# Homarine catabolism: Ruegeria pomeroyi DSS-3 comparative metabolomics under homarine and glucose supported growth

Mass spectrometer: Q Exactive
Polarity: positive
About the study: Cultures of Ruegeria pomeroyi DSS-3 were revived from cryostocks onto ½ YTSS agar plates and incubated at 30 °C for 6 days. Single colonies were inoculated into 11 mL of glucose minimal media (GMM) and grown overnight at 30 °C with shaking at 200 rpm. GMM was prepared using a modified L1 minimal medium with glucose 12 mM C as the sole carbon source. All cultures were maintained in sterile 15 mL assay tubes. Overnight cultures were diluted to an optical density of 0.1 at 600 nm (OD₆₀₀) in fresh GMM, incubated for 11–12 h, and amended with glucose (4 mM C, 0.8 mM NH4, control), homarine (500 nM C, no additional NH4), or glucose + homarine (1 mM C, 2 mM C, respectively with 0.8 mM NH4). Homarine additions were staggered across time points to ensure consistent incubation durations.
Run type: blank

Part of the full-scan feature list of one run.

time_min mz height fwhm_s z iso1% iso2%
9.74 578.5614 5.9e4 22 - - -
9.74 200.0077 3.9e4 64 - - -
9.74 368.5460 2.4e4 14 - - -
9.74 215.0877 1.8e4 11 - - -
9.75 417.5549 1.3e5 30 - - -
9.75 871.0785 1.1e5 26 - - -
9.75 664.0581 1.1e5 31 - - -
9.75 365.5504 1.1e5 28 - - -
9.75 366.5488 9.7e4 27 - - -
9.75 722.0163 7.4e4 48 - - -
9.75 471.5568 6.9e4 28 - - -
9.75 666.0547 4.8e4 28 - - -
9.75 555.5554 4.6e4 27 - - -
9.75 397.0446 4.4e4 30 - - -
9.75 415.5576 2.5e4 12 - - -
9.75 183.0347 2.5e4 43 - - -
9.75 115.9578 1.9e4 31 - - -
9.77 723.0524 1.1e5 36 - - -
9.77 716.0247 9.7e4 49 - - -
9.77 552.5596 8.6e4 25 - - -
9.77 505.0483 8.1e4 31 - - -
9.77 740.5666 4.6e4 28 - - -
9.77 452.0452 4.5e4 33 - - -
9.77 737.5717 4.1e4 12 - - -
9.77 209.9874 3.6e4 36 - - -
9.77 88.0642 3.6e4 28 - - -
9.77 314.5441 3.4e4 38 - - -
9.77 613.0513 3.1e4 30 - - -
9.77 60.0674 3.1e4 52 - - -
9.77 157.1700 2.7e4 68 - - -
9.77 710.5701 1.8e4 10 - - -
9.77 194.0097 1.5e4 16 - - -
9.78 389.0564 1.1e5 35 - - -
9.78 421.5491 8.4e4 20 - - -
9.78 310.5499 7.5e4 27 - - -
9.78 394.0488 5.9e4 20 - - -
9.78 819.0727 5.5e4 33 - - -
9.78 390.0545 3.9e4 21 - - -
9.78 742.5622 3.0e4 16 1 62 -
9.78 181.9990 2.8e4 38 - - -
9.78 230.0470 2.8e4 11 - - -
9.78 469.5597 2.2e4 9 - - -
9.78 602.0683 1.9e4 10 - - -
9.78 61.0615 1.6e4 23 - - -
9.80 420.5505 1.2e5 29 - - -
9.80 392.0516 8.6e4 23 - - -
9.80 611.0544 8.0e4 27 - - -
9.80 579.5603 7.5e4 23 - - -
9.80 713.5665 6.4e4 16 - - -
9.80 422.5475 3.9e4 26 - - -
9.80 555.5350 2.0e4 29 - - -
9.80 341.0088 1.4e4 7 - - -
9.81 311.5485 1.1e5 29 - - -
9.81 720.0557 8.8e4 35 - - -
9.81 364.5520 8.7e4 29 - - -
9.81 337.0514 8.3e4 29 - - -
9.81 472.5556 6.7e4 30 - - -
9.81 500.0548 6.5e4 13 - - -
9.81 367.5475 4.6e4 27 - - -
9.81 227.2906 2.8e4 44 - - -
9.81 506.0105 2.5e4 11 - - -
9.83 604.0649 1.4e5 30 - - -
9.83 95.0245 1.3e5 75 - - -
9.83 610.0556 7.2e4 24 - - -
9.83 100.0874 2.4e4 45 - - -
9.83 208.1698 1.8e4 23 - - -
9.83 168.9609 1.7e4 4 - - -
9.83 725.0494 1.7e4 11 - - -
9.84 549.0648 1.1e5 28 - - -
9.84 606.5612 3.0e4 7 - - -
9.84 582.5553 2.5e4 11 - - -
9.84 164.1364 2.0e4 33 - - -
9.84 65.0268 1.9e4 25 - - -
9.86 395.0475 1.3e5 36 - - -
9.86 93.0219 6.0e4 4 - - -
9.86 524.5597 4.4e4 28 - - -
9.86 237.1962 2.1e4 22 - - -
9.86 663.0561 1.6e4 5 - - -
9.88 577.5633 4.4e4 19 - - -
9.88 731.9987 3.5e4 28 - - -
9.88 95.0190 2.4e4 42 - - -
9.88 234.0411 1.5e4 6 - - -
9.89 714.0284 5.5e4 44 - - -
9.89 654.0724 3.6e4 32 - - -
9.89 724.0131 3.0e4 36 - - -
9.89 131.1626 1.4e4 8 - - -
9.91 151.0966 1.9e4 38 - - -
9.92 156.9841 7.4e4 28 - - -
9.92 128.1072 1.8e4 8 - - -
9.92 102.0554 1.6e4 6 - - -
9.92 243.2067 1.4e4 15 - - -
9.94 209.0429 4.2e4 18 - - -
9.94 170.1003 1.6e4 18 - - -
9.94 67.0298 1.5e4 110 - - -
9.95 247.1289 3.2e4 11 - - -
9.95 420.3319 1.7e4 80 - - -
9.95 165.1467 1.7e4 6 - - -
9.95 149.1174 1.4e4 37 - - -
9.99 93.0219 6.1e4 8 - - -
9.99 228.2323 1.7e4 24 - - -
